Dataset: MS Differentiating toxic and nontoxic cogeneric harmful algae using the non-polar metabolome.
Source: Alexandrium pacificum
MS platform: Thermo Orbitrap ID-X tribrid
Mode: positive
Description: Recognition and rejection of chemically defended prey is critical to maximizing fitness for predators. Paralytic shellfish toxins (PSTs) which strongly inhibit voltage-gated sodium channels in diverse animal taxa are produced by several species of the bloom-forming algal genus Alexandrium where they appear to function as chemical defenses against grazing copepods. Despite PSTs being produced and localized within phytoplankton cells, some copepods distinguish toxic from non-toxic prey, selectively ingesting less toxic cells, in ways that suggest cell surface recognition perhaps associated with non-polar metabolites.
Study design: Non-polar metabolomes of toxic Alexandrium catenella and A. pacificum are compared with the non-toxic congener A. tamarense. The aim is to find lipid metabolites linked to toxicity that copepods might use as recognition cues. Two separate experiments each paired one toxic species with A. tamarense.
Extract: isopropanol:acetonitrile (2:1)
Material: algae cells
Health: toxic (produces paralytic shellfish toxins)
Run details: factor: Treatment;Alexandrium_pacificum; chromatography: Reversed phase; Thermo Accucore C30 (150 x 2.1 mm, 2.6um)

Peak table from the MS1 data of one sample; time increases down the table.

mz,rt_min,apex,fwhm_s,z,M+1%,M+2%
1092.916,8.56,1.6e6,8,1,68,28
903.741,8.56,9.6e5,4,1,76,-
968.864,8.57,7.0e5,5,1,67,-
1142.932,8.58,2.3e6,9,1,75,-
1148.891,8.58,6.2e5,8,-,-,-
728.659,8.59,1.5e6,4,1,52,10
1097.872,8.59,5.9e5,7,1,79,-
479.392,8.60,1.6e6,25,-,-,-
1147.888,8.60,7.2e5,9,-,-,-
1133.851,8.61,6.7e5,4,1,63,44
1159.866,8.61,5.6e5,3,1,77,42
830.760,8.62,1.9e6,4,1,60,20
905.757,8.62,5.6e5,4,1,69,34
976.832,8.63,1.0e6,4,1,86,-
915.778,8.65,8.9e5,4,1,61,31
862.786,8.65,7.6e5,7,1,59,22
994.916,8.65,6.6e5,4,1,99,24
980.901,8.66,1.1e6,4,1,67,22
954.885,8.67,1.4e6,5,1,80,28
889.762,8.67,1.3e6,5,1,57,21
955.772,8.67,1.3e6,6,1,67,27
1020.896,8.67,1.1e6,4,1,65,33
953.827,8.67,6.5e5,4,-,-,-
974.817,8.68,3.5e6,4,1,72,-
836.770,8.68,2.6e6,4,1,58,16
1781.553,8.68,1.0e6,4,1,120,66
968.901,8.68,9.4e5,4,1,77,26
1034.911,8.68,7.7e5,5,1,86,28
906.849,8.68,5.7e5,5,-,-,-
1008.895,8.69,4.0e6,5,1,70,26
902.817,8.69,1.6e6,6,1,67,16
1040.885,8.69,7.3e5,9,1,80,18
1831.569,8.69,6.3e5,4,1,139,81
945.731,8.70,5.3e5,6,1,61,-
898.786,8.71,3.2e6,4,1,67,-
810.755,8.71,8.6e5,6,1,55,-
952.833,8.71,7.9e5,3,-,-,-
1120.939,8.71,6.3e5,14,-,-,-
820.812,8.71,6.0e5,5,1,46,-
754.729,8.72,9.7e5,4,1,52,10
1007.804,8.74,1.5e6,4,1,73,26
1086.942,8.74,5.9e5,5,1,82,27
856.775,8.75,3.0e6,4,1,61,17
1118.932,8.75,2.0e6,15,1,82,-
981.788,8.75,1.7e6,4,1,66,26
413.266,8.75,1.5e6,9,-,-,-
1046.911,8.75,9.3e5,5,1,78,29
1072.927,8.75,8.9e5,4,1,72,27
1123.888,8.75,7.2e5,13,1,74,-
861.731,8.75,6.1e5,4,1,63,26
808.776,8.75,5.6e5,5,1,58,21
1060.927,8.76,7.7e5,4,1,68,32
1026.849,8.78,7.0e5,4,1,84,24
369.352,8.79,2.1e6,4,1,28,5
911.826,8.79,7.3e5,4,1,35,-
1144.948,8.80,1.6e6,13,1,91,-
1416.159,8.80,1.1e6,4,1,113,64
719.574,8.80,1.0e6,4,1,53,16
1042.901,8.80,9.2e5,7,1,81,-
1195.967,8.80,8.5e5,14,-,-,-
1173.903,8.80,7.0e5,11,1,84,-
1149.903,8.80,5.3e5,9,1,87,32
1168.948,8.81,2.5e6,12,1,90,-
1000.833,8.82,1.4e6,4,1,80,-
926.817,8.83,2.4e6,4,1,54,17
905.757,8.84,8.9e5,3,1,55,13
970.880,8.84,6.5e5,4,1,74,21
1735.568,8.86,1.0e6,4,1,121,80
932.864,8.86,6.9e5,5,1,43,-
908.863,8.86,5.5e5,2,-,-,-
904.833,8.87,1.6e6,4,1,62,16
1714.509,8.87,1.5e6,4,1,99,67
887.746,8.87,1.4e6,6,-,-,-
966.885,8.87,8.5e5,5,1,60,29
577.519,8.87,8.5e5,6,1,52,-
1194.964,8.87,8.1e5,17,-,-,-
908.807,8.87,6.6e5,4,1,38,-
1709.554,8.88,3.6e6,4,1,122,84
1715.544,8.88,8.1e5,3,1,127,66
923.729,8.88,5.9e5,6,1,57,22
1688.494,8.89,1.8e6,4,1,133,82
952.869,8.89,1.1e6,4,1,81,31
902.854,8.89,5.7e5,6,1,67,-
1657.523,8.90,1.6e6,3,1,141,78
879.821,8.90,1.6e6,4,1,32,9
906.849,8.90,1.3e6,4,1,67,-
888.750,8.90,9.3e5,6,1,32,-
551.503,8.90,8.0e5,4,1,44,-
892.833,8.90,7.3e5,6,1,71,-
1069.920,8.90,7.0e5,15,1,30,-
778.765,8.90,6.0e5,8,1,61,-
1662.478,8.91,9.7e5,4,1,97,51
173.448,8.91,6.3e5,4,-,-,-
962.854,8.92,9.5e5,4,1,60,30
871.716,8.92,6.3e5,7,-,-,-
908.864,8.93,3.5e6,4,1,57,18
886.822,8.93,3.4e6,5,1,53,21
829.726,8.93,3.0e6,5,1,58,19
941.793,8.93,7.3e5,4,1,70,23
1006.916,8.93,7.1e5,5,1,81,30
956.900,8.93,6.5e5,3,1,63,-
1096.948,8.93,5.9e5,4,1,87,-
1020.932,8.93,5.6e5,4,1,81,-
902.817,8.94,1.8e6,9,1,55,-
1311.172,8.94,1.2e6,4,1,94,41
910.822,8.94,8.8e5,4,-,-,-
1068.917,8.94,8.7e5,18,-,-,-
1120.948,8.95,3.1e6,8,1,82,31
664.603,8.95,9.8e5,4,1,49,10
1026.849,8.95,8.4e5,4,1,64,30
1002.849,8.95,1.6e6,4,1,74,27
1125.903,8.96,1.1e6,8,1,76,40
926.817,8.97,2.9e6,5,1,71,21
1175.919,8.99,1.4e6,8,1,85,40
1241.042,8.99,6.8e5,7,1,73,36
874.859,9.00,1.1e6,4,1,54,15
888.874,9.00,6.8e5,4,1,61,21
804.781,9.01,1.4e6,4,1,54,19
1156.927,9.02,1.4e6,4,1,93,37
742.650,9.03,7.6e5,4,1,65,14
884.807,9.05,8.4e5,4,1,65,-
1146.964,9.07,2.0e6,10,-,-,-
1094.932,9.07,9.1e5,15,1,80,-
1151.919,9.07,6.7e5,9,1,76,32
1196.979,9.07,2.9e6,11,1,88,41
1201.934,9.07,9.7e5,11,1,85,-
1062.942,9.08,5.7e5,4,1,73,25
912.838,9.09,2.2e6,4,1,71,20
1028.864,9.09,2.2e6,4,1,69,27
864.802,9.09,1.2e6,4,1,56,13
983.804,9.09,1.1e6,5,1,73,29
928.833,9.09,1.0e6,4,1,54,-
1048.927,9.09,6.4e5,5,1,79,29
1584.218,9.09,5.6e5,4,1,95,56
907.773,9.10,3.5e6,5,1,66,21
972.895,9.10,3.2e6,4,1,66,23
1022.911,9.10,3.0e6,4,1,65,27
986.911,9.10,2.3e6,4,1,73,23
1036.927,9.10,2.2e6,4,1,72,31
1147.967,9.11,1.4e6,10,-,-,-
1172.979,9.13,1.5e6,10,1,82,29
808.776,9.13,1.1e6,4,1,56,15
1222.995,9.14,1.3e6,13,1,88,37
926.817,9.14,6.8e5,5,1,67,20
787.715,9.15,1.4e6,5,1,59,16
862.822,9.15,1.1e6,5,1,71,20
866.854,9.15,8.1e5,4,1,58,17
852.838,9.16,1.0e6,5,1,61,19
836.807,9.17,1.9e6,4,1,60,16
1097.951,9.17,1.1e6,18,1,56,-
906.885,9.17,6.4e5,4,1,69,23
1004.864,9.18,3.5e6,5,1,73,26
1070.932,9.18,1.1e6,8,1,76,-
1101.903,9.18,5.4e5,15,1,68,-
1009.820,9.18,5.4e5,4,1,64,33
834.791,9.19,2.2e6,5,1,59,-
413.266,9.19,2.0e6,22,1,25,-
839.747,9.19,6.8e5,3,1,61,-
301.141,9.19,6.5e5,24,1,19,-
1054.880,9.20,3.9e6,4,1,73,28
1059.835,9.20,5.9e5,3,1,81,24
888.838,9.21,9.7e5,4,1,61,22
1500.253,9.24,8.8e5,3,1,112,75
761.621,9.24,7.4e5,4,1,59,14
955.852,9.25,6.4e5,4,1,32,-
906.840,9.26,7.9e5,3,1,11,-
1617.449,9.28,6.8e5,3,1,143,75
928.833,9.29,2.9e6,4,1,60,21
808.776,9.30,1.4e6,4,1,53,13
1739.601,9.30,1.4e6,3,1,113,61
906.849,9.30,8.6e5,3,1,78,22
910.822,9.30,8.1e5,4,1,44,9
1030.880,9.31,3.9e6,4,1,63,25
1080.895,9.31,1.8e6,4,1,64,34
1096.948,9.31,1.5e6,18,-,-,-
1149.983,9.31,1.2e6,10,1,35,-
922.880,9.31,2.0e6,4,1,66,19
936.896,9.31,1.7e6,4,1,58,18
857.757,9.31,1.6e6,4,1,58,26
1124.970,9.32,9.2e5,6,1,50,-
1006.895,9.33,3.0e6,4,1,74,33
1148.979,9.33,1.5e6,11,-,-,-
806.796,9.33,1.2e6,4,1,51,11
876.875,9.33,5.4e5,6,1,60,-
794.681,9.34,3.5e6,4,1,58,21
1048.948,9.34,1.7e6,4,1,72,25
962.854,9.34,1.1e6,3,1,62,25
1395.266,9.35,1.1e6,3,1,112,59
706.650,9.35,9.8e5,3,1,69,17
909.788,9.35,9.2e5,5,1,59,18
974.911,9.35,9.1e5,4,1,68,23
988.927,9.35,6.7e5,4,1,68,30
1122.964,9.37,3.7e6,14,1,77,-
1184.958,9.37,1.2e6,4,1,82,41
1127.919,9.37,8.2e5,13,1,78,-
1175.998,9.37,6.2e5,13,-,-,-
1100.979,9.39,1.4e6,5,1,73,32
1174.995,9.41,6.8e5,12,-,-,-
940.869,9.42,2.2e6,3,1,67,21
1006.880,9.42,2.1e6,4,1,70,26
1072.948,9.42,1.7e6,4,1,70,-
1098.964,9.42,1.7e6,6,1,68,-
1129.934,9.42,9.0e5,5,1,89,28
935.804,9.42,1.0e6,4,1,61,17
1014.942,9.42,9.8e5,4,1,67,25
906.885,9.42,9.7e5,3,1,61,27
841.762,9.42,9.3e5,4,1,49,13
1195.057,9.42,8.6e5,4,1,77,-
985.820,9.42,7.9e5,3,1,75,39
960.932,9.42,6.1e5,3,1,63,25
1209.073,9.42,5.6e5,5,1,97,33
890.854,9.43,3.8e6,3,1,76,21
1177.010,9.43,3.1e6,9,1,75,-
954.849,9.43,3.1e6,3,1,54,18
815.747,9.43,1.4e6,3,1,43,20
1000.927,9.43,1.2e6,4,1,69,25
920.901,9.43,7.6e5,4,1,78,22
1050.943,9.43,7.2e5,4,1,80,32
537.524,9.43,6.7e5,3,1,33,-
1064.958,9.43,5.7e5,4,1,96,46
750.559,9.43,5.5e5,158,-,-,-
764.574,9.43,5.5e5,24,1,50,-
1032.896,9.44,3.8e6,3,1,66,26
880.870,9.44,1.5e6,4,1,65,20
894.885,9.44,1.2e6,3,1,64,20
934.916,9.44,9.0e5,3,1,73,19
948.932,9.45,6.1e5,4,1,83,27
1155.950,9.46,6.7e5,5,1,87,42
1221.073,9.47,6.1e5,5,1,81,44
1126.994,9.49,1.3e6,5,-,-,-
1026.943,9.49,5.8e5,4,1,68,19
990.942,9.50,4.1e6,3,1,62,25
911.804,9.50,3.3e6,3,1,54,17
1076.979,9.50,2.7e6,4,1,82,-
1102.995,9.50,2.1e6,3,1,74,29
1048.948,9.50,9.7e5,3,1,71,-
458.420,9.50,8.5e5,190,-,-,-
1022.932,9.50,7.9e5,3,1,77,27
1147.057,9.50,5.4e5,4,1,72,32
479.392,9.51,3.2e6,168,-,-,-
806.796,9.51,3.0e6,3,1,54,16
885.788,9.51,5.3e5,4,1,81,23
371.316,9.53,1.5e6,87,-,-,-
950.911,9.53,1.4e6,4,1,69,25
964.927,9.53,1.1e6,4,1,69,22
932.864,9.54,3.7e6,4,1,58,25
1319.234,9.54,3.4e6,3,1,101,44
982.880,9.54,2.5e6,3,1,68,25
1129.010,9.54,1.3e6,4,1,76,30
1359.266,9.54,1.1e6,3,1,110,63
1307.234,9.54,9.3e5,3,1,103,43
668.634,9.54,8.4e5,3,1,53,-
1421.282,9.54,7.6e5,3,1,101,51
770.681,9.54,2.6e6,3,1,60,16
279.159,9.54,1.2e6,147,-,-,-
1179.025,9.54,1.0e6,4,1,82,38
338.342,9.54,8.1e5,138,-,-,-
1333.250,9.54,7.0e5,3,1,101,53
836.728,9.55,3.5e6,3,1,62,16
1293.219,9.55,2.6e6,3,1,100,48
369.352,9.55,1.4e6,4,1,38,-
1100.979,9.56,2.4e6,4,1,77,-
1267.203,9.57,1.7e6,3,1,96,41
1028.958,9.58,2.2e6,4,1,70,26
1078.974,9.58,1.8e6,4,1,83,34
1042.974,9.58,1.7e6,3,1,73,23
1092.989,9.58,1.5e6,4,1,83,31
984.896,9.58,1.1e6,3,1,58,15
1013.851,9.59,1.5e6,3,1,71,30
963.835,9.59,1.3e6,3,1,67,18
892.869,9.60,1.0e6,4,1,59,18
838.822,9.61,3.6e6,3,1,60,17
908.901,9.61,6.6e5,3,1,64,35
922.916,9.61,5.6e5,3,1,56,15
1105.010,9.63,1.8e6,5,1,78,29
1131.026,9.64,1.6e6,3,1,78,33
1076.979,9.64,1.3e6,3,1,68,27
1050.964,9.64,7.8e5,3,1,68,27
1102.995,9.65,5.9e5,4,1,80,-
1004.958,9.66,2.0e6,4,1,66,32
1018.974,9.66,1.5e6,3,1,70,26
939.835,9.66,1.2e6,3,1,60,17
464.373,9.66,6.0e5,157,1,34,-
978.942,9.67,9.8e5,4,1,67,25
992.958,9.67,7.9e5,3,1,68,20
913.820,9.67,5.9e5,3,1,67,19
1241.021,9.68,8.3e5,3,1,100,42
1030.974,9.68,6.1e5,3,1,68,24
994.916,9.68,5.3e5,3,1,70,-
1403.328,9.71,2.4e6,3,1,97,53
996.932,9.73,1.7e6,3,1,73,27
1036.927,9.73,5.3e5,3,1,71,28
1377.312,9.74,1.7e6,3,1,121,58
1088.958,9.74,1.0e6,3,1,69,30
1133.042,9.74,8.3e5,4,1,89,37
1360.286,9.74,5.9e5,2,1,87,50
1334.270,9.75,1.4e6,3,1,93,47
866.854,9.76,1.7e6,3,1,55,15
1105.010,9.76,1.2e6,3,1,63,24
1351.297,9.76,1.0e6,3,1,105,54
1032.989,9.80,2.2e6,4,1,78,27
1047.005,9.80,1.7e6,3,1,75,25
988.927,9.80,5.5e5,4,1,35,24
936.896,9.81,2.7e6,4,1,70,25
967.866,9.81,1.5e6,4,1,74,23
1119.020,9.91,6.6e5,4,1,88,44
922.916,10.08,5.6e5,4,1,63,23
822.755,10.96,1.6e6,2,1,58,-
700.628,10.96,1.3e6,3,1,44,-
850.786,10.96,1.2e6,3,1,70,-
876.802,10.96,1.2e6,2,-,-,-
868.739,10.96,1.1e6,4,-,-,-
848.771,10.96,1.1e6,3,1,57,-
846.755,10.96,9.7e5,4,-,-,-
794.724,10.96,6.1e5,4,-,-,-
414.270,11.40,9.1e5,106,-,-,-
413.266,11.48,3.4e6,108,-,-,-
226.951,11.75,2.6e6,7,-,-,-
430.914,11.75,2.2e6,7,-,-,-
498.901,11.75,1.9e6,7,-,-,-
301.141,11.75,1.8e6,105,-,-,-
566.889,11.75,1.7e6,7,1,9,5
634.876,11.75,1.4e6,6,1,8,-
702.864,11.75,1.3e6,7,1,15,-
770.851,11.75,1.2e6,7,-,-,-
838.838,11.75,1.0e6,7,1,17,5
906.826,11.75,8.3e5,6,1,21,-
974.813,11.75,6.8e5,6,-,-,-
158.964,11.75,6.5e5,5,-,-,-
814.619,11.76,4.1e6,2,1,57,-
800.604,11.76,3.3e6,2,1,52,-
822.755,11.76,1.0e6,3,1,60,-
848.770,11.76,9.4e5,2,1,55,-
922.786,11.76,9.0e5,3,1,65,-
876.802,11.76,7.5e5,3,1,73,-
850.786,11.76,7.4e5,3,1,51,-
868.739,11.76,6.8e5,3,1,66,-
894.755,11.76,5.9e5,3,1,56,-
658.541,11.76,5.9e5,3,1,43,-
896.770,11.76,5.6e5,3,1,65,-
846.755,11.76,5.4e5,3,-,-,-
362.926,11.78,8.9e5,7,-,-,-
1042.800,11.78,5.3e5,6,-,-,-
800.604,11.87,8.0e5,4,1,55,14
814.619,11.87,6.5e5,4,1,50,15
